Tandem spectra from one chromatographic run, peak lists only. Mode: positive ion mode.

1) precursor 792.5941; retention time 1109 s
593.4581:100 592.4609:67 775.7022:19 591.4489:18 607.7618:15 774.6287:12 651.6974:6

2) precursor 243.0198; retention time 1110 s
225.1333:100 201.0926:54 183.0291:51 226.2789:20 182.0333:16 206.1090:13 215.2567:12 101.0988:11 154.1053:11 221.8376:11 159.0365:10 187.2053:9 214.1815:7 155.1807:7 220.1089:7

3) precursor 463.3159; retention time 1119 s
445.3769:100 446.2863:40 407.3963:35 427.4684:29 389.4045:22 403.2974:22 405.3496:20 433.2808:20 453.8435:16 197.0175:16 267.3288:15 437.0854:13 409.3681:13 446.9113:13 307.3614:10 327.3067:10 440.9565:10 444.4355:10 192.9061:9 431.4122:9 156.1710:9 154.0888:9 388.3723:9 333.2782:7 348.2627:7 428.8592:7 317.1161:7 349.1836:7 122.9319:7 277.2868:6 434.5123:6 393.4275:6 303.2225:5 287.2001:5 185.0042:5 419.2384:5

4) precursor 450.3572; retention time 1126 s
391.3323:100 127.0136:47 307.2247:32 405.3330:31 293.2225:24 109.0721:17 279.0953:15 309.3458:15 187.1336:15 335.2126:14 95.0794:14 271.2814:14 433.3337:14 432.3368:13 321.3027:12 149.0395:12 183.9994:10 349.2878:10 255.2561:10 151.0824:10 123.1334:10 173.1226:9 390.6599:8 404.1510:8 427.2799:7 227.1303:7 189.2068:7 415.3562:6 336.3694:6 265.2722:6 416.9881:6 193.0213:6 251.2194:5 392.3622:5 153.0587:5 225.0937:5

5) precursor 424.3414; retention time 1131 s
407.4348:100 263.2708:23 365.3537:22 269.3298:9 295.2382:8 281.2077:8 175.1023:8 157.0301:8 165.1766:7 255.2180:7 161.1532:7 239.1489:6 309.3345:6 147.0498:6 179.2096:6 193.1757:5 283.2080:5 149.0992:5 133.0276:4 241.2072:4 163.1156:4 109.1033:4

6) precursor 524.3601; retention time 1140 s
184.0729:100 185.0766:17 186.0773:12

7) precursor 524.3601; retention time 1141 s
184.0402:100 506.4659:69 185.0402:23 186.0195:20

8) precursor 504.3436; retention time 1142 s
445.3158:100 363.2963:60 486.3900:25 446.4160:7 487.3575:4

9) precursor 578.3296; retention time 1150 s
518.4821:100 560.4529:43 519.3741:36 390.4096:13 322.1071:13 437.5102:13 462.3871:8 536.4023:8 561.5327:7 535.3932:7 537.2717:7 517.5477:6 183.9865:6 520.4418:4 240.2062:4

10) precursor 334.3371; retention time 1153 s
91.0582:100 92.0156:88 317.3287:55 215.1031:44 272.8498:22 280.2325:20 164.0912:16 201.1643:14 194.1430:11 128.0869:9 236.2294:9

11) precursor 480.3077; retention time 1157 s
420.2591:100 421.2613:25 163.0155:23 124.9997:16 419.2555:15 181.0258:10 184.0732:7 164.0189:6

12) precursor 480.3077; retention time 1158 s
339.3333:100 420.3307:11 462.3877:10

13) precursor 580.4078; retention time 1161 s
183.9984:100 522.5029:27 520.3745:14 562.5056:12 439.4354:9 563.5015:5 521.3199:5

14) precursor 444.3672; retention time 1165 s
385.3294:100 367.2893:64 144.9059:43 265.2369:35 247.1892:26 283.2186:24 241.0664:13 311.2961:11 290.2655:11 297.2358:10 269.1562:8 255.1721:7 157.0302:6 386.3036:6 426.4077:6 103.0761:5 144.1137:5 195.1999:5 163.0872:4

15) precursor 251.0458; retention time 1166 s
233.1986:100 215.2258:32 175.0964:27 123.0936:20 191.1704:15 137.0029:10 139.1460:10 159.1721:10 121.1096:7 219.2702:5 127.0758:5 109.0143:4

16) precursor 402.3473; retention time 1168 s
402.3474:100 342.2717:29 343.2743:16 240.2401:6 144.1016:5 341.2675:5 145.1051:2 239.2360:2 241.2431:2 95.0854:1 258.2525:1

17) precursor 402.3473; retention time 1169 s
342.3102:100 343.2934:54 341.2701:17 240.1562:10 84.9623:9 239.2238:8

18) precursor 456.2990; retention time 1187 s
438.2948:100 349.3892:54 348.6832:25 315.3177:13 439.4015:10 340.6619:9 341.3320:9 313.3328:6 434.6665:6 447.4196:5 396.3040:5 411.2855:5 436.4030:4

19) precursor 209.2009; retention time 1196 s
191.2150:100 163.1424:48 168.0420:36 149.1256:29 166.1747:16 121.1279:16 125.1342:16 112.0267:7 81.0974:7 113.1010:6

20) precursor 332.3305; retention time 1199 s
240.2971:100 91.0961:10 315.3519:5 290.2755:4

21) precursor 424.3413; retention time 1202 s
365.2917:100 407.4285:68 245.2993:35 263.2755:29 406.4518:12 295.1071:11 161.0772:9 165.2044:9 255.2200:8 135.0572:7 267.2201:6 175.1781:6 221.2159:5 179.1557:5 151.0789:5 241.1397:5 149.1457:5 283.2016:5 269.2542:5 163.1503:4 309.2221:4 109.1218:4 189.2359:4

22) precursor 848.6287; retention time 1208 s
133.0857:100 177.1118:23 184.0729:22 131.0699:5 175.0963:5

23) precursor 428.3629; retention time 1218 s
368.3466:100 369.3160:68 266.2445:30 284.2011:28 298.2096:19 312.2586:19 270.1656:18 367.3384:14 398.0731:14 248.2329:13 256.1054:13 283.1950:12 265.2164:12 267.2042:11 313.2560:11 242.1493:11 285.1507:11 269.1855:11 299.2372:10 271.1129:9 255.1047:8 326.2797:8 247.2658:8 157.0135:7 311.2147:7 228.1334:6 227.1713:6 297.3001:5 241.1138:5 257.1968:4 135.1398:4

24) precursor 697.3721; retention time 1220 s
639.4546:100 637.5709:16 638.6324:16 640.5659:7 679.6805:6 680.5817:5 512.5613:5 567.7903:5 184.1112:4 611.5421:4

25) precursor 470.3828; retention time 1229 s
411.4572:100 267.2939:82 144.9249:63 273.3054:59 249.2902:48 410.3069:42 291.3044:26 393.3685:26 453.4694:24 151.0957:21 193.2479:20 394.4585:19 426.5021:18 235.2218:15 412.4315:15 111.1217:15 137.1043:14 353.3362:13 123.0503:12 274.2509:11 428.3996:11 452.4578:10 107.1175:9 191.2318:9 462.4449:9 283.3378:9 121.1488:9 207.2371:8 352.3365:7 125.1513:7 255.3059:7 327.3423:7 270.1335:6 109.0529:6 209.2607:6 454.4090:6

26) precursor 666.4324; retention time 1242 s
616.4700:100 184.0017:66 648.5696:17 481.4694:10 525.5576:5 634.6510:5

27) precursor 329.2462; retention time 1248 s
311.2600:100 237.1732:96 255.2051:61 219.1931:29 293.2484:27 253.0690:20 269.1790:19 175.1952:12 251.0233:12 283.2595:11 245.1937:9 287.1341:9 229.2012:8 247.1562:8 312.3088:8 273.2459:8 205.1532:7 207.2100:7 215.1229:7 259.2196:7 189.2123:6 268.2564:6 149.1136:6 199.1804:5 201.1971:5 227.1507:5 159.1177:5 161.1012:4 135.0496:4 187.1053:4 137.1104:4 221.2484:4 265.2808:4

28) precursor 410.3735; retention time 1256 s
350.4194:100 351.3255:79 392.3703:26 393.4556:15 322.3824:8 369.3788:7 148.0980:7

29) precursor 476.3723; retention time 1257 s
459.3587:100 417.3316:37 458.2866:33 333.3307:31 420.2985:24 441.4321:22 433.3233:15 341.3995:11 419.4848:10 297.2648:10 416.3573:10 347.3286:10 434.3377:10 418.4047:8 203.2260:8 177.1115:8 415.2911:8 287.2012:6 121.0210:6 444.5037:5 137.1183:5 339.2938:5 171.1386:5 180.0170:5 391.3101:5 321.2343:4 263.1967:4 215.2178:4 460.1987:4 135.0749:4 305.3633:4

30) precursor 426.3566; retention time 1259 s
367.3318:100 265.2663:33 283.2230:28 297.2385:24 269.2277:23 311.2829:17 247.2543:16 255.1854:16 241.1357:10 157.0186:7 325.2851:6 227.1351:6

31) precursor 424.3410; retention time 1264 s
407.3906:100 365.3406:29 406.3671:20 165.1008:8 161.1375:8 192.9286:8 295.1741:7 366.3614:6 121.0497:6 297.1546:5 255.2021:5 135.1341:5 309.2037:4 203.1569:4 147.1095:4

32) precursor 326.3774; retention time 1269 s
308.2676:100 267.0048:58 251.1464:47 123.0935:37 266.2224:35 309.2560:29 283.8977:29 291.3264:23 285.1707:22 249.8868:20 268.1187:18 242.2788:17 244.7279:13 137.0518:11 186.1496:11 163.1178:10 269.0423:10 273.2358:9 220.2193:9 282.0463:9 303.2632:9 277.3230:7 302.2468:5 241.1737:4 127.0862:4 155.1324:4

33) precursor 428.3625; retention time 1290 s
369.3849:100 368.3338:78 270.2253:28 285.3313:26 266.2996:24 312.3341:23 298.2480:22 308.9090:22 248.2289:22 269.2752:20 284.2405:15 411.3796:14 410.3875:14 256.1653:13 265.3295:13 313.3151:12 299.3399:12 241.2102:11 340.8936:10 242.2368:10 398.1158:10 326.3890:10 283.2979:10 247.2868:9 419.2958:8 271.1314:8 243.2336:7 318.9657:6 229.1590:6 382.3766:6 153.1266:5 209.0178:5 200.2183:5 390.7511:5 297.1678:5 157.0937:5

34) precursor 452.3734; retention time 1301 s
273.2838:100 379.4408:84 291.3139:78 435.4877:71 283.2267:39 255.2140:38 434.4743:38 203.1803:36 295.2293:34 392.1620:32 311.3221:29 269.2837:29 323.3836:28 207.2432:28 193.1179:27 227.1159:26 297.3211:24 281.2209:24 161.1946:21 177.1948:21 157.0526:20 253.2504:18 181.2313:17 175.1293:17 144.0368:16 417.4966:16 147.1346:16 133.0500:16 136.9529:15 407.4409:15 217.2152:15 195.2486:15 241.1379:15 351.4208:15 123.0579:14 267.2619:14

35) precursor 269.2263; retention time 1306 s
251.1910:100 233.1802:24 199.1872:18 223.2822:15 185.1821:11 157.0564:9 227.2131:8 252.2072:8 171.1720:7 137.1394:6 210.2629:5 237.2127:4

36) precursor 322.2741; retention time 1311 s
305.2871:100 304.2975:14 287.3258:10 269.3316:9 193.1443:5 223.1709:4 175.1081:4

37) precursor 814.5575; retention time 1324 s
796.6619:100 778.6540:30 629.6936:16 754.6685:7 184.0451:7 755.5641:5 753.6662:5

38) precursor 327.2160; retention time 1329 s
309.2401:100 250.9193:72 267.0503:41 285.2058:32 177.0490:29 89.0406:20 133.0799:19 283.1739:17 310.2148:16 243.1744:16 268.2651:14 295.2941:13 158.8074:10 197.1549:8 257.1095:7 282.3245:7 291.2752:7 201.1679:7 109.1293:6 171.0047:6 81.0851:6 175.0654:5 254.0828:4

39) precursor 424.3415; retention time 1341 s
407.4131:100 364.2739:62 406.4263:40 367.2144:22 365.4203:16 366.3352:10 295.1207:10 263.1777:8 363.3154:7 245.2322:6 301.3482:5 283.2588:5 224.1035:4 309.3640:4

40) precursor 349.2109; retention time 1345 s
331.2914:100 195.0889:20 157.0907:19 201.0737:16 239.1304:14 149.1274:13 221.0753:12 326.3213:11 257.2533:10 231.2107:10 211.1735:8 233.0418:8 243.0759:7 195.7711:7 292.2680:6 261.2415:6 155.1729:5 294.1810:5 123.0868:5 204.1748:5 325.3608:4 291.3513:4 293.2380:4

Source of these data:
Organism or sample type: Papio anubis
MS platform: LTQ Orbitrap Velos (Thermo Scientific)
This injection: material: fetal cardiac tissue
Project: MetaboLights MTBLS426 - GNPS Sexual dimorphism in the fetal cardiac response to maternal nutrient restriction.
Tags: Papio anubis
